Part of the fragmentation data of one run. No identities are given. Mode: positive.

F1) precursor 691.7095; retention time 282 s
368.367=2.8
367.364=19.4
366.361=60.0
357.136=3.5
328.335=2.2
327.332=21.9
326.328=100.0
285.283=1.5
284.277=9.1

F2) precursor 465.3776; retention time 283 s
465.378=100.0
463.256=2.7
422.328=4.1
421.322=13.4
420.318=49.3
393.323=3.3
392.319=5.9
367.365=4.3
366.361=14.8
354.249=7.6
353.246=26.5
337.255=1.8
336.256=5.8
322.237=8.1
321.231=4.4
309.189=11.6
308.185=48.4
285.282=1.7
284.277=11.8
280.191=2.0
250.140=9.0
241.111=5.4
224.121=3.2
210.102=2.2
196.049=4.9
182.067=1.9
168.051=9.8
71.996=7.7

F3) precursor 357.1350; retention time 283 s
357.135=100.0
355.308=2.3
355.274=3.2
355.217=2.1
334.928=3.2
318.911=1.7
316.911=3.1
303.159=2.0
228.974=2.6
203.082=4.0
179.077=1.6
173.067=1.7
167.962=3.3
137.097=2.2
137.004=1.6
113.030=1.6
104.038=3.6
103.035=5.2
88.983=1.7
87.977=10.4

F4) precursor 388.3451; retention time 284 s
388.347=100.0
386.329=44.6
386.271=65.1
310.298=4.9
308.275=10.2
265.142=8.9
203.937=5.3
199.117=6.7
189.136=5.6
184.145=5.5
163.120=9.0
156.112=5.0
153.095=5.5
149.061=5.1
148.989=12.8
147.083=13.5
139.077=7.0
135.082=15.6
133.067=5.9
121.064=8.8
119.053=7.3
111.077=5.6
109.062=11.9
107.045=8.1
98.941=7.2
97.020=5.9
95.039=6.0
83.037=5.1

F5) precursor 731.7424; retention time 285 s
368.368=3.5
367.365=25.4
366.362=100.0
364.347=1.5
285.280=1.8
284.278=11.6
199.939=5.8
184.045=1.4

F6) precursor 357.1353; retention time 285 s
357.135=100.0
355.272=3.4
334.931=3.4
329.193=1.4
329.163=1.3
316.916=4.3
291.196=1.4
284.129=1.7
255.105=1.8
228.964=2.8
211.071=2.1
187.054=1.5
185.089=3.4
169.055=1.4
167.968=2.7
167.073=2.3
161.064=1.4
159.084=1.7
151.115=1.6
151.077=1.4
147.081=1.6
123.043=2.6
121.063=4.0
109.060=1.6
104.038=2.5
103.035=2.2
87.977=5.1
87.000=1.8

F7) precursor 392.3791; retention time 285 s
392.379=100.0
390.362=7.3
311.298=3.2
310.295=13.8
293.267=3.9
275.255=5.6
163.116=5.1
153.096=3.0
149.099=8.5
142.089=3.0
139.077=3.9
137.098=3.2
137.007=6.1
135.081=9.7
128.070=6.0
125.059=5.4
123.079=3.5
121.063=8.3
114.051=6.2
111.078=4.9
111.042=3.5
109.062=6.0
107.044=5.1
100.034=4.8
97.059=10.6
95.042=4.3
93.027=3.8
83.040=10.5

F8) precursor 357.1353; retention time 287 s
357.135=100.0
355.368=4.1
355.309=3.1
355.271=4.1
355.233=2.9
355.141=4.9
354.303=6.1
345.234=1.7
317.910=1.9
316.916=5.6
235.084=2.2
233.091=2.2
228.962=1.9
197.084=2.0
183.038=2.9
181.059=1.7
173.046=2.0
163.040=2.0
157.070=1.9
142.903=5.7
135.084=2.0
123.042=2.0
104.039=2.6
103.036=4.3
100.034=2.3
87.977=16.7

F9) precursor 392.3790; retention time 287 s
392.379=100.0
390.363=3.8
311.301=3.0
310.295=11.4
293.268=4.5
275.255=5.2
177.134=2.7
163.117=2.9
156.105=3.8
149.099=6.2
142.088=2.6
139.077=4.0
137.006=2.9
135.082=6.9
128.070=3.3
125.058=3.0
121.063=4.4
114.052=5.4
111.077=4.5
111.040=4.0
109.061=5.0
107.045=3.3
100.035=4.6
97.059=6.8
97.023=3.0
95.043=5.1
83.040=7.7
69.021=3.1

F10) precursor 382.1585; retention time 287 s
380.377=1.2
380.323=1.1
341.345=1.4
340.343=3.8
297.283=1.4
285.280=1.1
284.277=4.7
201.937=11.8
200.943=9.9
199.940=100.0
168.951=1.9
167.956=2.3
166.955=21.7
165.947=23.7

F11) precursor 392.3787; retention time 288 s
392.379=100.0
390.363=4.8
311.299=2.9
310.295=14.6
293.267=4.3
275.256=4.8
163.118=2.9
156.107=3.4
153.094=3.2
149.099=7.9
142.089=5.3
139.077=4.4
135.081=9.4
128.070=6.6
125.058=4.7
121.063=6.4
114.052=6.2
111.077=5.0
111.041=3.6
109.061=5.2
107.045=4.3
100.070=3.1
100.034=5.5
97.058=10.5
97.023=4.6
95.042=6.4
83.040=12.5
69.021=3.7

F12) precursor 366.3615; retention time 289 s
366.361=21.5
364.287=1.4
325.305=1.6
286.284=2.4
285.280=20.6
284.277=100.0
213.957=6.4
200.944=1.4
199.939=15.0
180.973=1.9
179.966=2.0
166.955=4.2
165.948=4.4
149.099=1.0
130.087=1.3
121.064=1.0
102.050=1.5
88.032=1.9
83.040=1.5

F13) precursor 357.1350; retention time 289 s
357.136=100.0
355.369=2.8
355.299=6.4
355.265=6.7
355.139=80.4
354.359=8.5
354.301=7.6
334.926=3.9
318.915=3.1
316.914=8.1
275.175=4.1
249.095=2.7
185.089=7.0
167.962=3.0
161.067=2.7
160.920=4.2
149.060=2.8
147.082=3.1
144.902=6.7
142.904=56.1
123.043=5.0
121.063=2.9
119.049=4.2
111.040=2.9
103.035=7.3
95.042=3.2
87.977=19.0
81.024=4.1

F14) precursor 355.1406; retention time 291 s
355.140=100.0
353.351=9.9
353.289=3.6
352.346=16.5
316.919=1.9
275.178=9.1
270.263=6.2
270.211=2.0
249.160=1.9
237.085=2.5
209.052=3.6
191.079=2.4
173.097=2.6
161.103=2.1
161.066=2.2
160.917=7.8
144.905=3.6
142.904=82.7
135.078=1.9
131.050=1.9
125.058=2.0
123.043=2.7
109.062=1.9
103.033=17.9
95.043=3.2
89.016=1.9
87.977=10.3
86.999=5.6

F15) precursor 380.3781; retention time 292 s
380.378=23.1
378.358=1.7
378.309=1.2
339.324=1.3
300.300=2.5
299.298=23.0
298.294=100.0
284.278=4.0
213.957=2.1
201.936=3.4
200.941=4.6
199.940=56.8
167.958=1.1
166.955=14.7
165.948=15.2
102.050=2.1
88.031=1.9

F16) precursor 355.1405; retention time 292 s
355.140=100.0
353.351=6.1
353.286=4.7
352.343=9.1
352.288=3.2
316.915=4.1
275.177=12.4
270.255=2.1
223.076=2.3
175.115=2.0
171.088=2.8
163.101=3.0
163.083=1.9
163.041=3.2
160.918=9.1
149.101=2.3
144.900=3.2
144.052=1.8
142.905=86.3
133.066=2.2
123.080=2.6
123.043=4.4
113.020=2.1
109.063=2.7
105.029=1.9
103.035=11.4
101.055=3.8
87.977=12.6

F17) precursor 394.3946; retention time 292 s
394.395=46.2
392.378=20.4
392.318=5.1
357.135=7.4
356.145=2.4
355.141=26.9
323.243=7.7
322.241=14.8
314.316=2.4
313.313=23.3
312.311=100.0
310.296=8.2
201.936=2.5
199.940=26.6
166.955=6.5
165.947=6.8
149.101=3.4
142.905=7.9
137.099=2.4
135.081=4.3
134.061=18.3
111.077=2.8
107.044=2.6
102.050=2.6
97.060=3.6
95.043=4.0
83.040=3.6
81.024=3.6

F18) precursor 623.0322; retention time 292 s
623.032=100.0
558.014=28.8
541.009=14.5
540.003=99.5
478.983=4.6
477.984=37.9
475.987=22.9
457.977=5.3
455.980=17.0
415.962=13.4
414.965=4.1
413.968=13.1
393.961=16.8
353.941=4.7
351.948=6.0
333.933=4.4
331.940=8.4
289.923=4.7
287.929=5.6

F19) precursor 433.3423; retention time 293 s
433.341=27.7
431.326=18.3
430.334=1.8
430.312=1.7
383.353=1.9
381.342=2.5
217.174=1.6
215.155=1.4
189.136=2.0
175.119=3.3
167.964=3.1
163.118=2.2
163.026=2.3
149.100=3.0
149.010=1.6
139.976=1.8
137.097=1.4
135.081=3.8
133.066=2.2
123.078=3.0
121.064=2.4
116.956=8.4
109.061=4.3
107.045=2.9
98.942=100.0
95.043=5.1
81.024=1.6
71.037=1.4

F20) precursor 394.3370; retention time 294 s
394.337=100.0
355.141=1.0
324.248=0.9
323.245=5.2
322.239=6.9
199.940=0.9
135.065=1.4
134.061=14.1

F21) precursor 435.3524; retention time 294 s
435.355=23.6
433.341=50.4
432.325=5.3
383.357=3.6
217.174=2.9
203.155=2.2
191.151=4.4
189.135=2.1
177.135=4.8
167.965=3.1
163.116=2.3
163.025=2.2
151.114=2.5
151.061=2.0
149.100=3.4
147.084=3.1
137.098=4.4
135.082=6.2
133.064=2.1
123.078=4.8
116.956=7.8
109.061=8.8
107.045=3.0
98.942=100.0
95.041=4.7
93.026=3.8
83.038=2.3
71.038=2.9

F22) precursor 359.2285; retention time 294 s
359.228=100.0
357.338=0.6
357.241=1.2
357.205=0.6
357.134=10.9
356.231=0.6
334.918=0.6
318.904=0.7
316.914=1.7
185.085=1.2
167.962=0.7
149.062=0.6
146.062=0.7
144.903=0.6
124.050=0.8
123.081=1.2
123.005=0.7
109.063=0.6
87.977=7.7

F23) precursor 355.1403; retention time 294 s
355.141=17.5
353.349=74.0
352.345=100.0
352.292=1.5
298.289=1.0
275.178=1.0
160.918=1.4
156.105=1.6
142.905=13.4
123.042=1.1
103.034=1.7
87.977=2.2
87.054=1.4
86.052=7.9

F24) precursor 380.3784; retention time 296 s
380.378=24.4
339.323=2.0
300.301=2.6
299.298=21.5
298.294=100.0
213.957=6.2
199.939=3.5
180.973=1.8
179.965=2.5
102.050=1.5
88.032=2.1

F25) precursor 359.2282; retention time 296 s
359.228=100.0
357.282=0.6
357.246=1.2
357.136=10.8
336.921=0.8
334.926=0.6
318.910=0.5
316.917=1.3
209.052=0.6
185.085=1.3
167.962=0.5
149.999=0.5
137.058=0.6
123.040=0.8
88.978=0.6
87.977=6.0

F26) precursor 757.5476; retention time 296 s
757.546=100.0
755.620=7.7
754.612=4.4
445.344=2.5
422.336=2.6
421.342=20.5
420.329=6.8
419.323=14.0
418.390=2.3
418.312=3.2
416.377=5.9
381.379=2.9
380.374=5.0
358.139=2.3
357.128=3.3
355.144=2.4
355.053=2.5
340.343=6.2
329.144=4.9
325.153=2.3
311.128=2.7
295.098=2.2
267.100=2.4
251.106=2.8
251.064=2.2
197.051=2.3
184.045=15.6
179.041=2.7

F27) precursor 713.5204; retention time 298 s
713.521=100.0
710.604=0.7
513.334=0.7
228.180=1.2
227.178=1.2

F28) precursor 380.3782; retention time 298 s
380.378=10.0
378.368=1.6
378.306=8.6
378.191=1.8
299.299=4.0
298.293=29.4
284.275=1.7
237.085=1.9
223.073=1.6
215.952=4.8
214.960=7.0
213.957=100.0
209.054=3.1
201.937=1.5
199.939=7.2
182.972=2.0
181.975=2.2
180.973=21.5
179.966=34.3
173.103=1.6
166.956=1.9
165.945=3.2
157.069=1.6
147.988=1.5
137.094=1.6
133.065=1.5
124.050=3.4
97.021=1.6

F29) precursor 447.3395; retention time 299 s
447.339=100.0
445.341=48.2
444.339=7.0
402.365=2.7
397.366=4.1
395.354=3.8
360.308=3.4
280.200=4.0
255.160=3.3
235.103=2.6
219.185=2.8
203.155=3.6
201.136=3.1
191.148=2.8
179.149=3.2
177.133=4.5
175.117=4.2
167.964=18.6
159.084=2.8
149.100=3.6
147.081=5.3
135.082=5.4
124.049=2.8
123.080=2.8
121.063=7.6
111.078=3.1
109.061=7.2
95.045=9.6

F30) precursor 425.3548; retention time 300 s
423.357=57.8
423.273=9.1
423.231=6.4
422.346=24.1
385.173=7.2
277.117=7.0
261.237=6.5
257.204=7.2
251.104=9.1
237.088=8.8
179.040=7.0
175.117=7.3
161.101=7.3
156.042=9.2
155.038=100.0
135.082=14.2
133.066=6.9
133.030=6.3
127.038=25.7
123.080=11.7
121.064=11.5
109.060=15.3
109.025=23.5
95.042=11.9
85.056=17.7
81.024=36.3
71.037=18.0
69.020=9.9

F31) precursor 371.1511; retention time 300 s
371.153=100.0
369.425=7.7
369.298=9.7
368.417=29.4
368.376=6.1
368.314=5.3
295.136=12.3
239.070=5.7
237.084=7.8
201.135=5.7
200.938=5.7
183.035=9.5
181.053=7.6
179.036=8.2
159.084=6.4
149.100=6.5
137.061=6.9
123.039=14.2
123.002=6.2
95.041=6.2

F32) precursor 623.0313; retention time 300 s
623.032=100.0
558.013=24.6
541.004=8.9
540.002=70.9
478.983=6.0
477.984=27.3
475.987=14.5
455.984=8.1
415.962=10.6
413.966=8.3
395.952=3.7
393.961=15.7
373.954=6.7
351.945=6.7
331.940=5.0
289.925=6.6

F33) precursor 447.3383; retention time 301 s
447.341=100.0
445.343=33.1
444.339=4.5
396.352=2.1
395.359=5.1
321.184=7.2
279.190=2.5
271.221=2.1
205.169=2.7
191.062=2.6
189.138=3.5
177.137=2.9
173.101=2.1
167.962=6.9
163.118=2.6
149.101=2.9
147.084=2.7
137.097=3.8
135.081=3.1
133.064=5.1
123.079=2.6
123.045=2.9
123.003=2.7
121.065=4.5
111.077=3.0
109.063=9.0
107.041=2.3
95.043=4.5

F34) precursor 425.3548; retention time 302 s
423.354=48.2
422.355=8.0
385.168=5.8
383.153=5.5
373.370=5.1
312.218=5.2
295.136=7.1
257.207=9.9
237.087=17.4
195.071=5.8
173.050=5.4
156.042=9.3
155.037=100.0
135.079=8.9
127.039=26.0
123.079=8.0
123.042=6.0
123.001=5.8
121.063=5.4
119.048=5.8
109.062=15.2
109.026=25.5
107.045=5.9
95.043=8.5
85.056=13.1
83.040=6.1
81.024=14.9
71.037=9.0

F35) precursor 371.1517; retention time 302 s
371.152=100.0
369.416=9.5
369.280=6.7
369.218=4.9
368.417=18.5
368.313=6.9
311.133=3.6
235.106=4.8
200.123=3.4
123.078=4.0
123.043=5.3
123.007=5.8
111.004=4.0
88.069=3.9

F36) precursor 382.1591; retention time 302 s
380.322=3.2
220.998=1.1
215.954=9.1
214.959=11.2
213.957=100.0
209.054=1.5
195.072=1.4
182.968=1.9
181.966=3.9
181.055=1.5
180.973=22.6
179.965=33.6
123.002=1.2
121.063=1.1

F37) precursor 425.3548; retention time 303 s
425.354=8.1
423.358=22.9
423.213=3.3
422.368=8.3
383.153=5.1
373.372=4.1
295.136=4.0
257.206=6.1
237.090=8.0
201.137=4.5
163.115=4.1
156.040=10.4
155.038=100.0
149.098=9.0
135.081=3.5
128.043=4.4
127.038=34.4
124.050=3.3
123.080=5.9
123.004=7.7
121.063=6.0
110.029=3.8
109.062=11.0
109.024=39.8
95.044=5.4
85.056=21.8
81.025=23.9
71.038=14.5

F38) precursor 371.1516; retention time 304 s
371.152=100.0
369.330=4.5
369.280=3.3
369.245=2.4
369.178=3.1
368.413=10.3
368.367=2.3
368.314=4.5
344.225=2.6
341.158=2.3
313.315=2.8
312.173=3.9
311.174=4.1
237.087=2.3
235.107=2.8
209.055=2.9
201.141=2.3
182.059=2.5
153.058=2.5
147.078=2.6
145.072=3.6
133.063=2.4
123.041=5.1
123.004=2.4
115.037=2.4
109.062=4.2

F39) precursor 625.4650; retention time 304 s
625.462=100.0
623.032=24.9
622.030=89.4
558.014=4.4
541.008=2.3
540.003=12.1
478.978=1.2
477.983=4.3
475.986=3.0
455.983=2.7
415.963=2.8
413.968=1.8
393.957=2.3
351.950=1.2
341.196=1.0
331.942=1.6

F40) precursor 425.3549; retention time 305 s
423.356=13.5
423.197=3.3
422.342=3.4
258.214=2.9
257.205=15.5
201.139=3.1
187.117=3.6
175.119=5.1
173.103=2.8
173.051=4.6
167.963=15.8
161.102=3.2
156.041=8.1
155.038=100.0
149.099=3.3
147.083=3.8
137.098=2.7
133.067=2.8
128.042=2.2
127.038=39.6
123.079=12.0
109.061=7.0
109.025=32.4
107.044=2.2
95.042=2.7
85.056=16.7
81.024=21.8
71.038=9.9

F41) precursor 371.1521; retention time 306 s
371.152=100.0
369.420=2.9
369.378=6.1
369.286=4.3
369.229=2.8
368.413=10.3
368.378=11.7
368.319=7.2
353.826=2.3
290.235=2.8
209.055=2.5
201.941=2.3
200.944=4.3
197.054=2.4
186.102=2.8
179.079=3.2
173.108=3.9
165.059=3.4
159.084=2.8
153.058=2.6
123.047=3.1
121.063=4.3
117.032=3.0
111.039=2.7
107.030=3.2

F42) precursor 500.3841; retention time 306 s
500.378=6.8
498.416=26.9
497.413=38.4
497.255=2.7
457.339=2.7
429.286=3.9
428.290=9.2
396.354=3.4
395.339=29.9
394.338=100.0
393.328=3.0
389.258=3.6
388.256=9.3
336.233=3.7
323.242=4.5
322.240=19.5
298.228=21.4
297.225=80.4
282.204=10.3
253.087=2.9
182.068=4.2
167.961=4.7
134.064=2.7
133.065=2.7
125.054=3.3
124.048=6.4
123.007=3.4
122.058=4.5

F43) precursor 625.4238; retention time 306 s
625.424=4.7
623.032=27.7
622.029=100.0
558.012=4.5
541.005=3.2
540.002=13.7
477.983=5.8
475.988=2.9
455.981=2.9
415.964=1.7
413.968=2.5
393.960=2.9
351.951=1.2
349.951=1.1
331.941=1.9

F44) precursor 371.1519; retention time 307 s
371.151=100.0
369.380=4.9
369.316=2.4
369.288=2.5
368.411=5.3
368.375=13.3
368.320=8.8
313.313=3.8
292.270=2.4
281.112=2.5
205.173=2.9
203.081=2.6
183.035=3.9
179.076=2.9
173.066=3.6
172.141=3.5
149.064=3.0
137.063=4.2
135.044=2.5
125.022=2.4
124.044=2.6
123.043=6.9
121.061=3.0
121.025=2.4
111.040=3.1
105.028=2.9
95.042=4.7

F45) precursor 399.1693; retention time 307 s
399.169=100.0
397.341=1.9
397.181=0.9
320.209=2.8
319.208=7.2
305.207=1.2
257.247=1.4
256.245=3.6
215.955=2.4
214.959=2.2
213.957=6.8
209.055=1.2
199.939=0.9
180.971=2.3
179.967=2.5
167.963=1.4
165.951=1.3
160.918=2.7
144.901=1.7
142.904=28.6
139.036=1.0
133.067=0.9
121.065=0.9
109.061=2.6
103.035=2.3
95.044=1.0
89.015=0.9
71.037=1.2

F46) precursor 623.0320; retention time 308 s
623.032=100.0
558.014=29.0
541.006=12.6
540.003=81.5
478.983=4.0
477.984=32.6
475.988=16.9
457.973=4.3
455.981=16.1
415.963=8.2
413.967=10.6
393.960=15.6
353.942=4.9
351.948=5.5
331.940=8.3
289.924=4.0

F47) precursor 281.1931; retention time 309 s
279.076=56.4
240.243=31.6
220.035=100.0
201.022=29.3
179.076=35.5
179.046=48.0
159.081=35.5
151.041=52.4
149.099=36.0
148.989=71.1
139.074=34.7
135.080=42.2
123.080=29.3
123.044=44.4
121.062=49.8
119.048=29.3
109.059=54.2
107.047=81.8
100.037=46.7
97.057=34.7
97.022=78.2
95.042=95.6
95.006=42.7
93.025=44.4
83.041=87.5
81.023=44.0

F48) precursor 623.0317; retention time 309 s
623.032=100.0
559.016=3.8
558.014=27.2
541.007=9.1
540.003=77.1
478.980=4.0
477.984=27.9
475.988=17.4
457.979=5.9
455.979=13.7
415.962=10.9
413.968=10.6
393.961=15.0
373.954=3.5
353.942=3.7
331.938=8.1
289.926=4.6

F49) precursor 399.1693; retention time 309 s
399.170=100.0
397.340=4.3
397.286=2.7
396.352=4.0
320.214=3.3
319.209=3.2
318.211=1.6
304.191=1.6
284.280=1.7
231.187=3.4
215.951=6.1
214.962=3.2
213.955=8.7
182.966=1.7
180.972=4.7
179.963=5.2
167.965=4.7
161.103=3.5
160.917=2.1
149.102=1.8
142.905=29.3
137.059=1.6
135.050=1.6
124.048=2.5
123.043=1.8
121.064=2.6
109.061=3.7
103.035=2.2

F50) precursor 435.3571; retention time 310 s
435.358=100.0
433.341=67.6
432.351=7.4
385.371=16.2
383.355=5.7
297.223=27.6
261.235=6.1
233.204=6.4
205.174=6.1
203.154=6.0
193.168=7.4
191.152=6.2
167.963=6.8
163.115=11.4
149.102=9.7
147.082=6.0
135.080=14.1
133.066=6.4
123.080=9.5
121.063=11.8
119.046=8.7
109.061=22.5
107.045=11.5
105.030=5.9
97.059=8.5
95.042=14.3
83.040=8.2
81.024=13.2

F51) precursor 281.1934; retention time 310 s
279.104=39.8
279.077=34.1
240.246=25.1
223.071=22.5
219.033=32.9
173.101=21.9
167.963=24.0
139.077=20.4
135.082=25.8
133.068=29.6
130.088=32.9
123.078=22.8
123.042=97.3
111.039=19.8
109.063=34.4
109.027=54.5
107.047=36.2
102.050=50.9
95.044=100.0
93.028=47.3

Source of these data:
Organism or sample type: Pseudo-nitzschia multistriata
Acquired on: impact HD
Sample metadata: material: culture supernatant (exometabolome); extract: methanol; C18 solid phase extraction
Study: Pseudo-nitzschia multistriata
